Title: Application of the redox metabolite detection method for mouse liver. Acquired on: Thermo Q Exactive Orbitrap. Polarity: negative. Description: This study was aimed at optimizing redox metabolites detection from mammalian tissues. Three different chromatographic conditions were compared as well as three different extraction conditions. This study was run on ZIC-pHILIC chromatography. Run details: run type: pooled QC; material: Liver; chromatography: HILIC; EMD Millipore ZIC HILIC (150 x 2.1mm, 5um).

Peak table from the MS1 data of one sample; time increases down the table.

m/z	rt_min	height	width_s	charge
309.174	15.14	1.6e4	10	-
149.061	15.14	1.5e4	14	-
176.942	15.17	2.0e4	21	-
225.186	15.17	1.8e4	4	-
234.933	15.17	1.8e4	15	-
224.916	15.17	1.8e4	6	-
127.051	15.17	1.5e4	9	-
158.944	15.19	1.6e4	6	-
197.155	15.19	1.6e4	26	-
195.051	15.19	1.5e4	9	-
327.180	15.19	1.5e4	5	-
306.985	15.22	4.6e4	5	-
213.143	15.22	2.0e4	51	-
142.051	15.22	2.0e4	8	-
260.929	15.22	1.8e4	7	-
262.153	15.22	1.6e4	8	-
139.015	15.24	2.2e4	14	-
183.968	15.24	2.1e4	41	-
292.891	15.24	1.9e4	8	-
416.842	15.24	1.8e4	5	-
134.986	15.27	1.9e4	15	-
125.097	15.27	1.8e4	23	-
96.977	15.29	5.8e4	14	-
183.103	15.29	2.7e4	338	-
165.997	15.29	2.5e4	18	-
168.013	15.29	2.5e4	56	-
162.957	15.29	1.7e4	8	-
249.171	15.29	1.5e4	5	-
240.059	15.29	1.5e4	20	-
164.955	15.32	2.5e4	119	-
166.023	15.32	2.3e4	65	-
235.954	15.32	2.1e4	27	-
116.072	15.32	1.7e4	11	-
93.019	15.34	4.0e4	6	-
197.118	15.34	1.6e4	11	-
248.928	15.34	1.6e4	12	-
227.071	15.37	3.0e4	3	-
97.030	15.37	1.7e4	11	-
297.884	15.37	1.5e4	18	-
145.087	15.37	1.5e4	9	-
